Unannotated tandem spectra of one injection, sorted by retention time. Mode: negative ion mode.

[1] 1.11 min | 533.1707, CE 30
ProductMz, rel. int.
191.0564, 1000

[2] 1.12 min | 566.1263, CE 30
ProductMz, rel. int.
112.3545, 422
143.0449, 557
306.0755, 1000

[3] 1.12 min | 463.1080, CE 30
ProductMz, rel. int.
168.0060, 1000
463.1104, 639

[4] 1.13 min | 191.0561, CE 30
ProductMz, rel. int.
111.0082, 1000

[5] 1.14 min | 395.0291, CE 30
ProductMz, rel. int.
153.0196, 1000

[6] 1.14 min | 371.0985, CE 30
ProductMz, rel. int.
191.0576, 1000

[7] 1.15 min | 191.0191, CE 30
ProductMz, rel. int.
108.0210, 962
111.0079, 1000

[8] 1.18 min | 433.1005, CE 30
ProductMz, rel. int.
123.9843, 167
149.9970, 237
168.0048, 1000
428.3791, 85
433.0984, 266

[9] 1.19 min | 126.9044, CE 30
ProductMz, rel. int.
126.9045, 1000

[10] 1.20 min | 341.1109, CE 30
ProductMz, rel. int.
133.0286, 803
135.0457, 821
161.0247, 1000

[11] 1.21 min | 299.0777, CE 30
ProductMz, rel. int.
126.9037, 1000

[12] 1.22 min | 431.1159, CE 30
ProductMz, rel. int.
137.0249, 1000

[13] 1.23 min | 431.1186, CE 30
ProductMz, rel. int.
137.0238, 1000

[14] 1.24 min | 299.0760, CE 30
ProductMz, rel. int.
126.9055, 1000
137.0274, 585

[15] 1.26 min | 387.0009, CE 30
ProductMz, rel. int.
118.9416, 1000

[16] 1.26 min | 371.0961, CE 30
ProductMz, rel. int.
191.0563, 1000

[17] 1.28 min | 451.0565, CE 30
ProductMz, rel. int.
191.0579, 1000

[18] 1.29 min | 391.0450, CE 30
ProductMz, rel. int.
173.0442, 548
179.0336, 878
216.9922, 1000

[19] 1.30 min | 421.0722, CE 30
ProductMz, rel. int.
135.0456, 263
157.0255, 245
179.0346, 382
201.0165, 1000
375.0692, 696

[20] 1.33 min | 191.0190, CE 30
ProductMz, rel. int.
111.0084, 1000

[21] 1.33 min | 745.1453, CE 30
ProductMz, rel. int.
375.0697, 1000
391.0441, 904

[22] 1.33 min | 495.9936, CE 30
ProductMz, rel. int.
217.9667, 1000
235.1836, 273
275.9704, 676
285.7199, 277

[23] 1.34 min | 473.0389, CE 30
ProductMz, rel. int.
135.0450, 314
179.0343, 691
191.0553, 1000
353.0851, 227

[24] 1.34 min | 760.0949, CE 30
ProductMz, rel. int.
407.0067, 612
408.0129, 1000
425.0208, 598

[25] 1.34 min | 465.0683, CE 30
ProductMz, rel. int.
179.0350, 230
191.0569, 714
201.0160, 458
375.0684, 1000

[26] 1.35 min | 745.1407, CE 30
ProductMz, rel. int.
109.2583, 33
353.0894, 118
375.0706, 396
391.0438, 1000

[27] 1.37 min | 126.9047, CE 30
ProductMz, rel. int.
126.9046, 1000

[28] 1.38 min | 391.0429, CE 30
ProductMz, rel. int.
216.9917, 1000

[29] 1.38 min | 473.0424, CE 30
ProductMz, rel. int.
135.0453, 237
179.0369, 294
191.0569, 1000
201.0185, 222
375.0666, 414

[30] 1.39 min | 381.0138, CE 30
ProductMz, rel. int.
168.0070, 1000
301.0522, 837

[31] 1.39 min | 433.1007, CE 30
ProductMz, rel. int.
125.0233, 142
168.0059, 1000
168.5536, 137
433.0975, 471

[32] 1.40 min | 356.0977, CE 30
ProductMz, rel. int.
135.0458, 1000

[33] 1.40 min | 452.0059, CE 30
ProductMz, rel. int.
191.0556, 1000
275.9750, 896

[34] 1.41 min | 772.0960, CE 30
ProductMz, rel. int.
402.0020, 637
710.0983, 1000
772.1001, 475

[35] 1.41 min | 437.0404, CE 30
ProductMz, rel. int.
179.0340, 619
216.9895, 603
219.1888, 254
262.9863, 219
275.0220, 427
391.0400, 1000

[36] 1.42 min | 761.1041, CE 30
ProductMz, rel. int.
407.0079, 1000

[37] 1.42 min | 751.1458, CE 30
ProductMz, rel. int.
375.0686, 1000

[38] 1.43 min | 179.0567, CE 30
ProductMz, rel. int.
134.0373, 1000

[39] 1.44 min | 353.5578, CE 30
ProductMz, rel. int.
107.0485, 52
109.0283, 45
127.0396, 44
135.0446, 799
136.0479, 465
161.0256, 39
173.0447, 33
179.0352, 342
180.0381, 205
191.0559, 1000
192.0597, 450

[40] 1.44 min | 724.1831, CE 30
ProductMz, rel. int.
180.0373, 259
192.0594, 595
353.0882, 1000
354.0898, 892
482.7656, 206

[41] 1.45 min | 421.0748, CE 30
ProductMz, rel. int.
135.0434, 136
157.0282, 97
161.0233, 60
179.0355, 433
201.0167, 963
375.0694, 1000

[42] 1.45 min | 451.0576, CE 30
ProductMz, rel. int.
135.0449, 168
179.0343, 396
191.0559, 1000
260.9700, 93

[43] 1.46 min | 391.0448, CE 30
ProductMz, rel. int.
135.0443, 242
135.4536, 170
179.0376, 184
216.9903, 1000

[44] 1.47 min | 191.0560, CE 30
ProductMz, rel. int.
127.0385, 1000

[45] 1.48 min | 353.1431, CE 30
ProductMz, rel. int.
107.0500, 22
111.0445, 22
127.0393, 42
134.0368, 90
135.0447, 839
161.0244, 44
173.0448, 32
179.0346, 302
191.0559, 1000

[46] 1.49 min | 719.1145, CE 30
ProductMz, rel. int.
210.9907, 177
365.0183, 1000

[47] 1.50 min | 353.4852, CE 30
ProductMz, rel. int.
107.0498, 23
111.0443, 21
127.0409, 31
134.0369, 96
135.0446, 831
136.0491, 68
161.0243, 54
173.0446, 39
179.0343, 322
191.0558, 1000
192.0584, 61

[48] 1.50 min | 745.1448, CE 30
ProductMz, rel. int.
353.0865, 189
375.0699, 764
391.0431, 1000
745.1353, 125

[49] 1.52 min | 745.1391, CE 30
ProductMz, rel. int.
194.6962, 41
353.0832, 134
375.0699, 552
391.0438, 1000

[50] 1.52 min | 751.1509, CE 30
ProductMz, rel. int.
263.5118, 102
375.0698, 1000

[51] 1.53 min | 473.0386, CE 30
ProductMz, rel. int.
179.0347, 405
191.0547, 1000
375.0670, 516

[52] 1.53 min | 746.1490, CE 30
ProductMz, rel. int.
375.0688, 759
376.0724, 1000
391.0376, 378
391.0495, 541
392.0476, 924

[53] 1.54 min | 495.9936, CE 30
ProductMz, rel. int.
189.9723, 971
217.9663, 1000

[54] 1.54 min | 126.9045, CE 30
ProductMz, rel. int.
126.9056, 1000

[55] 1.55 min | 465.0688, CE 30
ProductMz, rel. int.
179.0358, 260
191.0552, 1000
192.9961, 207
201.0156, 223
375.0700, 933

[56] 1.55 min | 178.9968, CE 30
ProductMz, rel. int.
135.0453, 1000

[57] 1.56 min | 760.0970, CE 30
ProductMz, rel. int.
407.0107, 654
408.0159, 1000
425.0155, 397
553.0639, 472
587.0486, 510

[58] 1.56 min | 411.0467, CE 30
ProductMz, rel. int.
179.0332, 477
201.0173, 1000
375.0716, 959

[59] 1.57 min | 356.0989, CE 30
ProductMz, rel. int.
191.0556, 1000

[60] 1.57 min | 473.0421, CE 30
ProductMz, rel. int.
135.0449, 121
179.0341, 552
191.0563, 1000
201.0145, 206

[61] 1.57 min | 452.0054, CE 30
ProductMz, rel. int.
191.0560, 776
247.9759, 1000

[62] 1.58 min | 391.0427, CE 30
ProductMz, rel. int.
134.0362, 460
216.9906, 1000

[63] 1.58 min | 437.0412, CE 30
ProductMz, rel. int.
216.9883, 919
275.0266, 1000
391.0431, 757

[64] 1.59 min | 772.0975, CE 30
ProductMz, rel. int.
402.0072, 1000
710.0919, 558
772.0897, 500

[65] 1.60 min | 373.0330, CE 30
ProductMz, rel. int.
149.0604, 1000
177.0199, 657

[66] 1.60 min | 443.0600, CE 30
ProductMz, rel. int.
191.0568, 1000
201.0152, 454
375.0691, 729

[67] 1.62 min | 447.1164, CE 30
ProductMz, rel. int.
152.0109, 1000

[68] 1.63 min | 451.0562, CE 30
ProductMz, rel. int.
135.0448, 455
179.0338, 954
191.0571, 1000

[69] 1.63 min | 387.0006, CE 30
ProductMz, rel. int.
118.9405, 1000

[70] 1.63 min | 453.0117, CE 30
ProductMz, rel. int.
262.9663, 1000

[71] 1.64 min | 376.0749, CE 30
ProductMz, rel. int.
202.0191, 1000

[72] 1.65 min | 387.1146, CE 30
ProductMz, rel. int.
118.9413, 1000

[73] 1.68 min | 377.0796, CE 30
ProductMz, rel. int.
161.0237, 1000

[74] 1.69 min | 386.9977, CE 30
ProductMz, rel. int.
118.9417, 1000

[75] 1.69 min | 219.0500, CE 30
ProductMz, rel. int.
111.0086, 1000

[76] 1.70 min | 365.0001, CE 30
ProductMz, rel. int.
109.0297, 597
119.0496, 171
120.9956, 335
153.0186, 1000
210.9921, 616

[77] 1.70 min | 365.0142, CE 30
ProductMz, rel. int.
109.0290, 432
119.0491, 460
120.9958, 306
153.0188, 1000
210.9921, 624

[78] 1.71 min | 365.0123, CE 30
ProductMz, rel. int.
108.0222, 240
109.0283, 294
119.0506, 386
120.9961, 275
153.0189, 1000
163.0374, 109
210.9896, 524

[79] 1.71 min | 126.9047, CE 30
ProductMz, rel. int.
126.9042, 1000

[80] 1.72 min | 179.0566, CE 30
ProductMz, rel. int.
114.7274, 1000

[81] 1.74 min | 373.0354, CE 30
ProductMz, rel. int.
149.0626, 1000

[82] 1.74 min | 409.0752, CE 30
ProductMz, rel. int.
161.0256, 1000

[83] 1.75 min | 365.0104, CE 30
ProductMz, rel. int.
108.0208, 199
119.0495, 355
120.9954, 319
153.0188, 1000
210.9919, 878

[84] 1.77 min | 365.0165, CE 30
ProductMz, rel. int.
109.0308, 659
119.0501, 534
120.9969, 828
153.0197, 1000
210.9921, 905

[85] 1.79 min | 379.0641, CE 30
ProductMz, rel. int.
137.0239, 344
161.0252, 184
173.0446, 1000

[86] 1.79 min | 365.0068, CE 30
ProductMz, rel. int.
108.0205, 335
119.0495, 674
120.9959, 1000
146.1113, 161
153.0206, 451
210.9916, 367

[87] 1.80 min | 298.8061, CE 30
ProductMz, rel. int.
126.9039, 1000
137.0211, 451

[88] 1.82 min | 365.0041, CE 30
ProductMz, rel. int.
109.0300, 593
119.0489, 853
120.9967, 1000
153.0192, 618
210.9920, 648

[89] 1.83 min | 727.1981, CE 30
ProductMz, rel. int.
175.0237, 1000

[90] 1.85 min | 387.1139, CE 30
ProductMz, rel. int.
118.9421, 1000

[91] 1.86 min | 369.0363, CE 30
ProductMz, rel. int.
173.0444, 1000

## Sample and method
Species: Ipomoea batatas
Instrument: Shimadzu LCMS-9030
Run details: extract: 80% methanol; strain: Atacama; material: leaves; method: reversed-phase C18, negative mode, Shimadzu LCMS-9030 qTOF; number: 2
Project: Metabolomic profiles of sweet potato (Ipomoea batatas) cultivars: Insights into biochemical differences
